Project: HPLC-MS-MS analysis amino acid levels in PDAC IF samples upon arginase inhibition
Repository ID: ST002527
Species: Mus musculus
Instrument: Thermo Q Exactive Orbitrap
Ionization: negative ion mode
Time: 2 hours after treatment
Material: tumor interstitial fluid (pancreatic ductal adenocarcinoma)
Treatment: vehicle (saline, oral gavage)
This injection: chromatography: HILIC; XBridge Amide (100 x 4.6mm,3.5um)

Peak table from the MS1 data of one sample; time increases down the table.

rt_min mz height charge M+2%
4.08 355.2491 6.1e4 - -
4.08 301.0516 5.5e4 - -
4.08 377.2336 5.4e4 - -
4.08 115.0595 4.6e4 - -
4.11 185.1185 4.9e5 1 -
4.11 311.1688 3.9e5 - -
4.11 291.2000 3.7e5 - -
4.11 211.1342 3.4e5 - -
4.11 253.1448 3.3e5 - -
4.11 325.1845 2.9e5 - -
4.11 357.1559 2.7e5 - -
4.11 333.2079 2.6e5 1 -
4.11 305.2159 2.5e5 - -
4.11 483.1766 2.4e5 1 -
4.11 383.2444 2.0e5 - -
4.11 421.1560 1.5e5 - -
4.11 467.2026 1.4e5 - -
4.11 449.1738 1.4e5 - -
4.11 353.2339 1.3e5 - -
4.11 208.0617 1.2e5 - -
4.11 283.1915 1.1e5 - -
4.11 249.1265 1.1e5 - -
4.11 359.1906 1.1e5 - -
4.11 452.2787 1.0e5 - -
4.11 183.1029 9.6e4 - -
4.11 241.0721 9.5e4 - -
4.11 462.2990 9.1e4 - -
4.11 125.9003 8.8e4 - -
4.11 251.1418 8.4e4 - -
4.11 199.1342 6.9e4 - -
4.11 96.3019 6.7e4 - -
4.11 201.1500 6.6e4 - -
4.11 281.1763 6.5e4 - -
4.11 311.1271 6.5e4 - -
4.11 266.0785 6.2e4 - -
4.11 367.2140 6.2e4 - -
4.11 179.0716 5.8e4 - -
4.11 141.0112 5.8e4 - -
4.11 138.0936 5.7e4 - -
4.11 349.2026 5.7e4 - -
4.11 125.0245 5.7e4 - -
4.11 283.2808 5.6e4 - -
4.11 227.1288 4.8e4 - -
4.11 222.0174 4.2e4 - -
4.11 231.1754 4.1e4 - -
4.11 243.0277 3.9e4 - -
4.13 137.0245 6.6e5 1 -
4.13 297.1347 2.6e5 - -
4.13 436.2837 2.6e5 1 -
4.13 389.1918 1.9e5 1 -
4.13 171.0123 1.6e5 - -
4.13 143.1078 1.5e5 - -
4.13 465.1668 1.4e5 - -
4.13 480.3100 1.3e5 - -
4.13 464.3147 1.3e5 - -
4.13 163.0403 1.3e5 - -
4.13 328.0830 9.4e4 - -
4.13 476.2779 8.3e4 - -
4.13 145.0509 7.9e4 - -
4.13 199.0071 7.1e4 - -
4.13 329.0797 5.5e4 - -
4.13 251.1292 5.5e4 - -
4.13 173.1185 5.1e4 - -
4.13 156.9842 4.9e4 - -
4.13 327.2183 4.9e4 - -
4.13 241.1449 4.8e4 - -
4.13 369.2292 4.6e4 - -
4.13 167.0203 4.5e4 - -
4.13 242.1762 3.4e4 - -
4.13 199.0978 2.9e4 - -
4.15 333.1114 5.7e5 1 31
4.15 156.9970 8.5e4 - -
4.15 236.9712 6.5e4 - -
4.15 159.0665 6.0e4 - -
4.15 143.0352 4.0e4 - -
4.18 151.0402 3.1e5 1 -
4.18 220.9960 1.1e5 - -
4.18 267.0905 1.0e5 - -
4.18 174.9925 3.8e4 - -
4.20 201.0257 6.5e5 1 13
4.20 157.9943 4.0e5 - -
4.20 173.0043 3.6e5 - -
4.20 314.9803 2.0e5 - -
4.20 172.9581 1.4e5 - -
4.20 234.9759 1.3e5 - -
4.20 175.0014 1.3e5 - -
4.20 235.9738 1.1e5 - -
4.20 250.9818 9.8e4 - -
4.20 194.9558 8.7e4 - -
4.20 309.0746 8.4e4 - -
4.20 141.0124 7.3e4 - -
4.20 374.9925 6.8e4 - -
4.20 196.9944 5.3e4 - -
4.20 198.0409 5.3e4 - -
4.20 129.0503 4.0e4 - -
4.20 154.9479 4.0e4 - -
4.20 187.0016 3.3e4 - -
4.22 208.9348 3.0e5 - -
4.22 192.9587 2.3e5 - -
4.22 210.9317 1.1e5 - -
4.22 124.9915 8.6e4 - -
4.22 203.9973 7.7e4 - -
4.22 84.9516 7.6e4 - -
4.22 126.9001 5.7e4 - -
4.22 252.9787 4.2e4 - -
4.22 126.0310 4.0e4 - -
4.22 171.0276 3.9e4 - -
4.22 149.0245 3.5e4 - -
4.22 412.9580 3.4e4 - -
4.25 400.0035 5.3e4 - -
4.25 174.0991 4.8e4 - -
4.25 138.9877 4.2e4 - -
4.25 157.0626 3.1e4 - -
4.25 213.0059 2.5e4 - -
4.27 362.7148 1.7e5 - -
4.27 299.0065 1.4e5 - -
4.27 174.9874 6.4e4 - -
4.27 217.0524 4.0e4 - -
4.27 180.0879 3.5e4 - -
4.27 286.9119 3.4e4 - -
4.27 141.9969 3.4e4 - -
4.27 126.0562 3.1e4 - -
4.27 120.9012 3.0e4 - -
4.27 320.9973 3.0e4 - -
4.27 269.0447 2.8e4 - -
4.27 162.0773 2.6e4 - -
4.27 119.0728 2.2e4 - -
4.30 131.0715 5.1e4 - -
4.30 60.0198 4.4e4 - -
4.30 91.0506 4.3e4 - -
4.30 68.9958 3.2e4 - -
4.30 209.9344 2.9e4 - -
4.30 164.8913 2.2e4 - -
4.32 82.9545 2.6e5 - -
4.32 146.9085 1.2e5 - -
4.32 142.9752 1.0e5 - -
4.32 154.9924 5.8e4 - -
4.32 190.9823 4.0e4 - -
4.32 169.0177 3.9e4 - -
4.32 293.0044 3.5e4 - -
4.32 176.9812 3.0e4 - -
4.34 182.0461 3.5e5 - -
4.34 242.0072 2.8e5 - -
4.34 306.9240 2.7e5 - -
4.34 149.0010 1.7e5 - -
4.34 237.9945 7.8e4 - -
4.34 158.9951 7.0e4 - -
4.34 202.9878 6.8e4 - -
4.34 404.0163 6.3e4 - -
4.34 179.0117 6.3e4 - -
4.34 178.8806 6.1e4 - -
4.34 92.0477 5.4e4 - -
4.34 241.0120 4.6e4 - -
4.34 219.9776 3.7e4 - -
4.34 139.0514 3.5e4 - -
4.34 154.0576 3.3e4 - -
4.34 180.0417 3.1e4 - -
4.34 352.9453 2.9e4 - -
4.34 150.0562 2.6e4 - -
4.37 89.0473 3.3e4 - -
4.37 124.9994 2.1e4 - -
4.39 148.0440 3.1e4 - -
4.39 104.0353 2.8e4 - -
4.39 156.9184 2.1e4 - -
4.42 223.0200 1.2e5 - -
4.42 141.0114 9.3e4 - -
4.42 156.9841 6.8e4 - -
4.42 126.9112 5.4e4 - -
4.42 142.0411 5.3e4 - -
4.42 138.0562 4.5e4 - -
4.42 94.9906 2.2e4 - -
4.42 180.0668 2.2e4 - -
4.44 227.0329 1.3e5 - -
4.44 129.0508 6.8e4 - -
4.44 487.3645 5.5e4 - -
4.44 129.0603 4.5e4 - -
4.44 420.2974 3.3e4 - -
4.44 255.2190 3.2e4 - -
4.44 313.0787 2.9e4 - -
4.44 131.9444 2.3e4 - -
4.46 126.8662 3.2e4 - -
4.46 140.9716 2.9e4 - -
4.46 129.0159 2.8e4 - -
4.46 148.0616 2.7e4 - -
4.49 157.8720 6.8e4 - -
4.49 181.0508 6.2e4 - -
4.49 148.9067 5.0e4 - -
4.49 143.0353 3.6e4 - -
4.49 238.9869 2.9e4 - -
4.49 193.0871 2.9e4 - -
4.49 150.0019 2.4e4 - -
4.49 230.0073 2.4e4 - -
4.49 160.8421 2.4e4 - -
4.49 157.9011 2.2e4 - -
4.49 167.9319 2.2e4 - -
4.51 160.0405 2.2e5 - -
4.51 130.9443 1.7e5 - -
4.51 211.0589 1.5e5 - -
4.51 155.8743 1.1e5 - -
4.51 100.9336 7.2e4 - -
4.51 115.9208 5.6e4 - -
4.51 247.8098 4.8e4 - -
4.51 214.0334 4.2e4 - -
4.51 187.0145 2.8e4 - -
4.51 129.0017 2.7e4 - -
4.51 152.0436 2.1e4 - -
4.54 190.9488 7.6e4 - -
4.54 171.0777 3.6e4 - -
4.56 188.9517 1.1e5 - -
4.56 112.9993 2.7e4 - -
4.59 231.9923 6.0e4 - -
4.59 414.2139 5.7e4 - -
4.59 209.0821 3.4e4 - -
4.59 162.8392 2.6e4 - -
4.61 129.1101 2.7e4 - -
4.61 134.0613 2.3e4 - -
4.61 121.0140 2.1e4 - -
4.61 101.0326 2.1e4 - -
4.63 60.0198 4.2e4 - -
4.63 287.0023 2.9e4 - -
4.66 143.0364 3.2e4 - -
4.68 141.0125 7.5e4 - -
4.68 170.8335 2.1e4 - -
4.71 110.9758 2.7e5 - -
4.71 175.0248 7.3e4 - -
4.71 235.9536 5.5e4 - -
4.71 211.8827 2.5e4 - -
4.71 180.0379 2.3e4 - -
4.71 130.0824 1.9e4 - -
4.73 316.7394 1.2e5 - -
4.73 353.0737 7.1e4 - -
4.73 165.8375 4.6e4 - -
4.73 255.8222 4.0e4 - -
4.75 224.8036 2.0e5 - -
4.75 259.8132 1.7e5 - -
4.75 226.8013 1.6e5 - -
4.75 261.8128 1.5e5 - -
4.75 318.7376 5.9e4 - -
4.75 225.1608 4.7e4 - -
4.75 111.9614 3.8e4 - -
4.75 257.8195 3.7e4 - -
4.75 226.8303 3.5e4 - -
4.75 228.7988 3.5e4 - -
4.75 190.8595 3.2e4 - -
4.75 143.0544 2.3e4 - -
4.75 93.0094 2.3e4 - -
4.78 300.9217 5.7e5 1 -
4.78 130.9923 6.9e4 - -
4.78 114.9363 6.2e4 - -
4.78 183.0494 3.5e4 - -
4.78 215.8378 3.2e4 - -
4.78 369.2289 2.4e4 - -
4.80 383.2444 8.4e4 - -
4.80 189.8616 2.8e4 - -
4.80 140.0355 2.8e4 - -
4.80 230.0074 2.6e4 - -
4.80 129.1102 2.5e4 - -
4.80 122.0725 2.3e4 - -
4.80 192.8563 2.1e4 - -
4.80 170.0462 1.9e4 - -
4.83 288.1565 1.5e5 - -
4.83 129.0517 5.0e4 - -
4.83 465.1668 4.4e4 - -
4.83 202.0511 4.1e4 - -
4.83 355.2240 3.1e4 - -
4.83 257.1760 2.8e4 - -
4.83 196.8429 2.6e4 - -
4.83 135.0759 2.1e4 - -
4.83 159.0857 2.0e4 - -
4.85 136.8632 7.0e4 - -
4.85 401.2414 6.9e4 - -
4.85 61.0203 5.3e4 - -
4.85 129.0604 5.0e4 - -
4.85 182.9302 4.4e4 - -
4.85 225.9269 4.2e4 - -
4.85 489.3032 3.5e4 - -
4.85 488.3093 3.1e4 - -
4.85 89.0475 2.5e4 - -
4.85 184.9274 2.3e4 - -
4.85 187.0144 2.2e4 - -
4.85 88.9937 2.1e4 - -
4.88 60.0197 3.7e4 - -
4.88 268.7788 3.0e4 - -
4.88 112.9994 2.7e4 - -
4.88 376.2190 2.2e4 - -
4.88 152.0354 2.2e4 - -
4.88 465.2860 2.1e4 - -
4.88 94.9905 2.1e4 - -
4.88 267.2331 2.0e4 - -
4.88 199.0977 1.9e4 - -
4.90 303.0723 3.0e5 1 -
4.90 148.0439 2.2e4 - -
4.90 134.0612 2.1e4 - -
4.90 396.2787 2.1e4 - -
4.92 158.9392 7.1e5 - -
4.92 89.0376 3.1e4 - -
4.92 245.8948 3.1e4 - -
4.95 169.8777 1.1e5 - -
4.95 105.9604 5.3e4 - -
4.95 65.0161 2.1e4 - -
4.95 157.0057 1.9e4 - -
4.97 134.9002 3.6e4 - -
4.97 201.8021 2.1e4 - -
5.00 137.8919 2.1e5 - -
5.00 197.8080 1.9e5 - -
5.00 134.8653 1.8e5 - -
5.00 169.8341 1.7e5 - -
5.00 195.8110 1.5e5 - -
5.00 167.8777 1.2e5 - -
5.00 171.8317 7.3e4 - -
5.00 109.0044 6.4e4 - -
5.00 148.9703 3.4e4 - -
5.02 209.9491 5.3e5 1 14
5.02 132.8680 2.7e5 - -
5.02 237.0082 2.0e5 - -
5.02 92.0256 1.7e5 - -
5.02 167.8369 1.5e5 - -
5.02 199.8051 8.9e4 - -
5.02 243.8994 7.7e4 - -
5.02 116.0255 6.9e4 - -
5.02 106.0410 6.6e4 - -
5.02 120.0316 3.6e4 - -
5.02 216.8805 3.3e4 - -
5.02 191.8583 2.4e4 - -
5.02 255.2471 2.3e4 - -
5.02 236.0173 1.9e4 - -
5.02 313.0787 1.9e4 - -
5.05 134.9001 3.8e4 - -
5.05 136.8988 3.7e4 - -
5.05 97.0407 3.4e4 - -
5.05 160.8685 3.1e4 - -
5.05 186.1136 2.5e4 - -
5.05 180.0879 2.4e4 - -
5.12 135.8949 7.2e5 - -
5.12 132.9003 3.0e5 - -
5.12 160.9115 2.9e5 1 -
5.12 248.9734 1.6e5 - -
5.12 153.8687 1.5e5 - -
5.12 138.8902 5.3e4 - -
5.12 156.9448 3.8e4 - -
5.12 93.0095 2.6e4 - -
5.12 254.0154 2.6e4 - -
5.12 367.3586 2.2e4 - -
5.15 162.9400 5.6e5 - -
5.15 159.9393 1.1e5 - -
5.15 155.8658 9.1e4 - -
5.15 238.0089 5.5e4 - -
5.15 164.9381 3.4e4 - -
5.15 263.0158 2.5e4 - -
5.15 213.1860 1.9e4 - -
5.17 73.0296 5.3e5 - -
5.17 143.9915 1.9e5 - -
5.17 159.9655 1.8e5 - -
5.17 219.0147 1.3e5 - -
5.17 63.9926 5.8e4 - -
5.17 96.0092 4.1e4 - -
5.17 211.8507 3.6e4 - -
5.17 158.8711 3.2e4 - -
5.17 236.8725 2.3e4 - -
5.19 91.0303 3.6e5 - -
5.19 137.9180 2.3e5 - -
5.19 156.9978 1.1e5 - -
5.19 94.0299 4.8e4 - -
5.19 209.8536 4.4e4 - -
5.19 285.7833 3.1e4 - -
5.19 193.8796 2.8e4 - -
5.19 139.9758 2.5e4 - -
5.22 121.9441 3.0e5 - -
5.22 69.0095 2.8e5 - -
5.22 124.0017 6.9e4 - -
5.22 343.7423 3.7e4 - -
5.22 135.0199 3.4e4 - -
5.22 79.0304 2.6e4 - -
5.22 114.9208 2.5e4 - -
5.24 160.9355 1.5e5 - -
5.24 187.0402 8.2e4 - -
5.24 141.0216 6.1e4 - -
5.24 398.0320 5.0e4 - -
5.24 127.8974 4.2e4 - -
5.24 235.9535 3.5e4 - -
5.24 233.0182 3.3e4 - -
5.27 158.9891 7.3e5 - -
5.27 94.9251 5.9e5 - -
5.27 130.9574 5.2e5 - -
5.27 134.9436 4.8e5 - -
5.27 118.9696 4.2e5 - -
5.27 111.0088 3.6e5 - -
5.27 173.0045 3.3e5 - -
5.27 158.9120 3.3e5 - -
5.27 135.9711 2.9e5 - -
5.27 254.9680 2.1e5 - -
5.27 192.9587 1.8e5 - -
5.27 238.9940 1.6e5 - -
5.27 112.8961 1.5e5 - -
5.27 216.0150 1.5e5 - -
5.27 156.0015 1.3e5 - -
5.27 175.0015 1.2e5 - -
5.27 114.9364 1.1e5 - -
5.27 125.9003 1.1e5 - -
5.27 328.9009 7.3e4 - -
